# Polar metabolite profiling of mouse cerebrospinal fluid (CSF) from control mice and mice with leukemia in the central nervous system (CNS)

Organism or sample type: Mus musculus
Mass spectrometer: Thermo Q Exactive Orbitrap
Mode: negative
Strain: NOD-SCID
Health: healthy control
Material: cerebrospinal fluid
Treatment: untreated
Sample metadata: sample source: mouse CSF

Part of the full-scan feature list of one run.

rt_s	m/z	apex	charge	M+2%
431	301.057	6.8e6	1	-
433	291.053	8.5e6	1	-
433	364.991	9.0e8	1	9
433	173.009	1.8e8	1	1
433	75.009	7.4e7	-	-
433	335.062	6.8e7	1	3
433	119.035	3.4e7	-	-
433	321.001	2.6e7	1	9
433	235.046	2.3e7	1	-
433	101.024	1.8e7	-	-
433	247.027	1.4e7	1	-
433	363.038	1.2e7	1	-
433	520.964	1.2e7	1	12
433	120.999	9.6e6	-	-
433	165.997	9.1e6	-	-
433	490.990	8.0e6	1	14
433	331.068	6.5e6	1	12
433	730.992	6.4e6	1	-
433	377.037	6.4e6	1	-
435	124.991	2.1e8	1	4
435	89.024	1.3e8	1	-
435	317.019	2.2e7	1	4
435	203.020	1.5e7	-	-
435	172.025	1.4e7	-	-
435	142.999	1.3e7	-	-
435	203.037	9.0e6	-	-
435	411.025	8.5e6	1	-
435	193.035	7.6e6	-	-
435	207.051	6.7e6	-	-
435	187.025	5.9e6	-	-
436	289.057	8.4e6	-	-
436	75.009	3.4e8	1	1
436	159.011	6.1e7	1	-
436	192.052	2.0e7	1	-
436	285.025	1.7e7	1	-
436	158.014	1.6e7	-	-
436	217.036	1.4e7	1	-
436	154.015	7.5e6	-	-
436	231.051	7.0e6	1	-
436	211.025	6.1e6	-	-
436	127.004	6.0e6	-	-
438	161.009	7.8e7	1	1
438	99.009	3.7e7	-	-
438	115.004	3.2e7	-	-
438	245.011	9.3e6	1	-
439	331.012	2.0e7	1	-
439	333.028	7.1e6	1	3
439	274.000	7.2e6	-	-
439	307.067	6.9e6	1	-
441	233.030	1.0e7	1	-
442	115.004	1.1e8	1	1
442	361.023	2.1e7	-	-
444	191.020	6.9e7	1	1
444	129.019	4.7e7	1	-
444	391.033	2.4e7	1	-
444	383.047	1.3e7	1	4
444	390.037	6.0e6	-	-
446	100.040	7.9e6	-	-
447	306.986	1.9e7	-	-
447	257.982	1.3e7	1	20
449	105.019	3.5e7	-	-
450	171.030	7.5e6	-	-
450	303.036	6.7e6	-	-
452	275.041	7.4e6	-	-
454	293.052	7.0e7	1	-
454	261.062	4.3e7	-	-
454	182.046	6.0e6	-	-
455	135.030	1.7e7	-	-
457	115.004	1.0e7	-	-
458	105.019	9.0e8	-	-
458	407.064	1.8e7	-	-
460	253.002	1.1e7	-	-
462	106.023	3.1e7	-	-
462	89.024	1.6e7	-	-
462	107.024	9.3e6	-	-
462	105.023	6.8e6	1	-
464	394.966	1.9e8	1	8
464	306.986	2.2e7	1	7
465	218.036	8.9e7	-	-
465	221.036	6.5e6	-	-
466	375.075	7.2e6	-	-
466	257.982	3.3e7	1	18
468	129.019	1.1e7	-	-
473	105.019	6.2e8	-	-
474	219.032	3.7e8	1	-
476	135.030	2.9e7	-	-
476	89.024	1.1e7	-	-
476	88.004	7.9e6	-	-
479	320.043	6.5e6	-	-
479	190.036	7.5e7	1	-
479	130.015	5.8e7	1	1
479	305.032	1.8e7	-	-
479	304.048	1.4e7	-	-
479	257.030	1.3e7	1	3
479	215.020	1.3e7	-	-
479	293.068	8.7e6	1	-
479	162.041	5.9e6	-	-
482	249.042	4.5e7	1	2
482	248.046	1.1e7	1	35
482	129.019	1.1e7	-	-
484	323.062	1.1e7	-	-
484	94.981	8.9e6	-	-
484	279.053	6.3e6	1	-
485	163.025	1.1e8	-	-
485	277.037	8.3e7	1	2
485	276.041	2.1e7	-	-
485	362.054	8.2e6	-	-
487	465.070	5.9e6	1	-
487	363.038	9.4e6	1	4
489	192.051	7.0e6	-	-
492	129.019	9.6e6	-	-
495	369.014	1.2e7	1	2
495	291.053	8.3e6	1	-
496	335.043	6.0e8	1	3
496	334.047	1.5e8	-	-
497	103.004	1.4e8	-	-
497	154.015	3.8e7	-	-
497	88.004	2.5e7	-	-
497	153.031	8.0e6	-	-
501	222.062	1.5e7	-	-
503	100.040	6.9e6	-	-
504	394.966	2.5e8	1	8
504	306.986	2.2e7	1	9
504	257.982	1.0e7	1	25
504	173.009	1.8e7	-	-
504	201.041	7.9e6	1	-
504	154.998	7.9e6	-	-
506	201.052	1.1e8	1	-
506	136.033	2.7e7	-	-
506	133.014	1.5e7	-	-
507	365.084	1.2e7	-	-
510	337.059	4.7e7	-	-
511	163.025	1.3e9	-	-
511	103.004	3.0e8	-	-
511	96.970	2.4e7	-	-
511	101.024	1.1e7	-	-
511	328.061	7.4e6	-	-
511	339.074	6.2e6	-	-
512	135.030	2.6e9	-	-
512	165.040	3.2e8	-	-
512	137.034	2.6e7	-	-
512	104.007	9.9e6	-	-
512	163.018	9.3e6	-	-
512	310.067	6.4e6	1	-
514	327.057	6.4e7	-	-
514	308.067	1.2e7	-	-
514	279.053	3.3e8	1	2
514	278.057	7.9e7	-	-
514	164.028	7.6e7	1	-
514	309.064	5.2e7	-	-
514	166.044	1.8e7	-	-
514	313.023	1.7e7	-	-
514	341.019	1.7e7	-	-
514	135.026	1.5e7	-	-
514	329.073	1.4e7	-	-
514	487.040	1.2e7	-	-
514	323.008	1.1e7	1	1
514	459.045	1.1e7	1	1
514	336.062	1.1e7	-	-
514	117.019	9.2e6	-	-
514	295.013	6.1e6	-	-
516	136.033	1.3e8	-	-
516	135.025	2.1e7	-	-
516	299.062	1.9e7	1	-
516	271.067	1.4e7	1	-
516	163.019	1.0e7	-	-
516	135.072	6.7e6	-	-
517	307.048	2.5e8	1	-
517	306.052	6.0e7	-	-
517	135.036	1.5e7	-	-
517	135.037	8.0e6	-	-
517	163.032	5.8e6	-	-
518	323.062	1.2e7	-	-
519	96.970	3.2e7	-	-
519	163.032	6.4e6	-	-
521	309.047	7.6e7	1	3
521	321.083	9.1e6	1	33
522	145.007	1.5e7	-	-
523	394.966	2.5e8	1	8
523	190.036	4.2e7	-	-
523	281.051	3.3e7	-	-
523	306.986	2.5e7	1	11
523	129.019	2.1e7	-	-
523	226.938	6.8e6	-	-
525	235.046	6.0e7	-	-
525	407.064	1.6e7	1	5
525	317.032	6.9e6	1	-
525	289.037	6.4e6	-	-
527	291.036	6.6e7	-	-
527	147.018	4.2e7	-	-
527	145.020	2.8e7	-	-
527	182.988	2.6e7	-	-
527	145.009	2.4e7	-	-
527	285.025	1.8e7	1	3
527	379.070	1.3e7	1	-
527	144.968	9.6e6	-	-
528	435.059	9.3e6	-	-
528	145.014	3.9e9	1	-
528	115.004	9.7e7	-	-
528	180.991	7.8e7	1	-
528	142.999	1.4e7	-	-
528	292.039	8.0e6	-	-
528	152.996	5.8e6	-	-
530	363.038	5.5e7	-	-
530	145.019	2.2e7	-	-
530	71.014	1.1e7	-	-
530	145.022	8.2e6	-	-
530	145.060	7.0e6	-	-
531	391.033	5.4e7	1	4
531	337.042	5.3e7	1	4
531	362.042	1.4e7	-	-
531	191.020	1.5e8	1	2
531	129.019	1.1e8	-	-
531	383.047	4.3e7	1	3
531	390.037	1.6e7	-	-
531	364.042	6.6e6	1	-
533	87.009	3.4e7	-	-
533	231.051	2.8e7	1	-
533	308.099	1.2e7	1	-
533	98.967	1.2e7	-	-
533	130.023	6.6e6	-	-
534	305.052	4.6e7	-	-
534	379.033	1.1e7	1	2
534	586.993	9.5e6	1	10
535	136.033	2.1e7	-	-
535	351.038	7.0e6	-	-
535	371.047	6.5e6	-	-
535	307.031	6.4e6	1	-
536	365.054	7.6e7	1	3
536	364.058	2.0e7	-	-
536	183.007	1.4e7	-	-
536	179.020	1.2e7	1	-
536	216.036	1.2e7	-	-
536	325.042	7.8e6	-	-
536	234.062	7.3e6	-	-
536	88.988	5.7e6	-	-
537	337.059	4.6e7	-	-
537	309.064	4.3e7	-	-
537	231.062	8.1e6	-	-
538	394.966	4.9e8	1	8
538	215.033	1.7e8	-	-
538	161.009	7.1e7	-	-
538	306.986	5.6e7	1	9
538	96.970	4.3e7	-	-
538	87.009	3.7e7	1	-
538	311.062	1.5e7	-	-
538	308.068	1.1e7	-	-
539	217.030	5.4e7	-	-
539	98.967	1.7e7	-	-
541	165.041	1.0e9	1	1
541	339.075	4.0e8	1	3
541	195.051	6.8e6	-	-
541	334.076	6.8e6	1	-
541	331.089	6.3e6	1	-
542	75.009	7.1e6	-	-
544	338.078	1.0e8	-	-
544	353.090	1.0e7	-	-
544	353.054	3.9e7	-	-
544	117.019	1.1e7	-	-
544	352.058	9.5e6	-	-
545	293.052	1.7e7	1	3
545	336.063	1.0e7	-	-
546	394.966	1.8e8	1	8
546	265.057	3.6e7	1	-
546	306.986	2.0e7	1	10
546	89.024	2.0e7	1	-
546	127.004	1.0e7	-	-
546	179.056	1.0e7	1	-
546	335.062	7.8e6	-	-
546	435.079	6.1e6	-	-
546	375.058	6.1e6	-	-
547	159.030	6.7e6	-	-
548	439.091	1.3e7	1	-
549	349.078	1.2e7	-	-
549	113.024	1.1e7	-	-
549	321.083	7.0e6	-	-
552	245.030	2.1e7	-	-
552	119.035	1.6e7	-	-
552	307.048	7.9e6	1	-
557	145.062	1.4e8	1	1
557	127.051	8.3e6	1	-
558	175.025	1.1e8	-	-
558	101.024	3.8e7	1	-
558	337.042	1.1e7	1	-
558	124.040	9.7e6	-	-
558	217.035	8.9e6	-	-
560	124.007	2.0e7	-	-
560	217.047	1.8e7	1	-
560	106.996	1.4e7	-	-
563	394.966	1.3e8	1	8
563	306.986	1.3e7	1	9
563	375.038	1.3e7	1	-
565	175.025	5.0e8	-	-
565	367.052	5.8e7	1	3
566	176.028	3.3e7	1	2
566	379.089	1.6e7	-	-
566	115.004	1.5e7	-	-
566	409.099	1.2e7	-	-
572	261.073	7.1e6	-	-
576	106.996	1.5e7	-	-
576	291.036	8.8e6	1	6
579	128.035	4.0e7	-	-
579	247.046	1.9e7	-	-
581	147.030	3.5e7	-	-
581	409.044	9.2e6	-	-
581	383.047	7.2e6	-	-
581	333.028	5.8e6	-	-
582	394.966	8.0e7	1	9
582	209.030	1.1e7	-	-
582	306.986	8.3e6	1	9
582	111.009	5.9e6	1	-
587	203.020	1.6e7	-	-
595	75.009	4.7e7	-	-
597	363.038	7.1e6	-	-
598	75.009	1.0e8	-	-
599	335.043	3.1e7	-	-
600	391.033	3.0e7	-	-
600	277.057	1.5e7	1	2
601	75.009	1.1e8	1	1
601	334.047	8.1e6	-	-
601	390.037	7.0e6	-	-
603	435.079	2.8e7	-	-
604	319.031	7.6e6	1	3
604	275.041	3.1e7	-	-
604	506.059	6.2e6	1	7
606	277.944	2.4e7	-	-
606	199.025	1.6e7	1	-
607	274.057	1.1e7	1	2
608	94.981	1.0e7	-	-
609	145.014	4.5e7	-	-
611	164.057	5.1e7	-	-
616	130.023	7.6e6	-	-
617	218.031	6.6e6	-	-
619	117.019	1.2e7	1	-
619	94.981	1.1e7	-	-
620	87.009	5.0e7	-	-
620	99.009	2.7e7	-	-
622	165.041	2.5e7	-	-
622	130.023	1.6e7	-	-
622	100.040	1.5e7	-	-
622	390.037	9.3e6	-	-
623	427.054	5.0e7	1	4
623	426.058	1.3e7	-	-
624	191.020	3.0e8	1	-
624	209.030	9.5e7	1	2
624	409.044	8.9e7	1	3
624	163.025	8.1e7	-	-
624	401.058	5.7e7	1	3
624	419.069	4.4e7	1	4
624	391.033	3.9e7	1	-
624	383.047	3.6e7	1	4
624	408.048	2.2e7	-	-
625	147.030	2.6e8	-	-
625	75.009	5.8e7	-	-
625	85.030	1.5e7	-	-
627	99.009	3.6e7	-	-
627	127.004	2.0e7	-	-
627	148.033	1.5e7	-	-
628	129.019	3.3e8	-	-
628	111.009	5.5e7	1	-
628	101.024	4.1e7	-	-
628	424.042	1.5e7	-	-
628	116.035	8.8e6	-	-
628	83.014	7.8e6	-	-
629	425.039	5.8e7	1	-
630	75.009	8.8e7	-	-
630	407.028	6.1e7	1	-
630	130.023	1.7e7	-	-
630	417.053	9.4e6	-	-
632	207.015	2.1e8	1	2
632	99.009	3.5e7	-	-
632	100.040	2.4e7	-	-
632	406.032	1.6e7	-	-
632	85.030	1.3e7	-	-
632	164.028	1.1e7	-	-
632	399.042	1.1e7	1	-
633	422.027	2.2e7	-	-
633	423.023	8.9e7	1	-
633	415.037	3.7e7	1	2
633	245.971	1.8e7	1	6
636	105.019	9.6e7	-	-
639	94.981	9.0e6	-	-
641	395.028	2.9e7	1	4
641	377.017	2.9e7	1	3
641	106.023	7.8e6	-	-
641	394.031	6.7e6	-	-
641	103.004	5.9e6	-	-
642	376.021	6.6e6	-	-
646	177.004	6.1e7	-	-
646	106.023	1.4e7	-	-
646	355.016	8.7e6	1	-
647	88.988	6.0e6	-	-
649	133.014	3.7e7	-	-
649	96.970	1.8e7	-	-
651	363.002	3.4e8	1	3
651	362.006	8.8e7	-	-
651	170.994	2.3e7	1	-
651	349.022	1.2e7	-	-
651	319.012	8.8e6	1	-
651	94.981	8.8e6	-	-
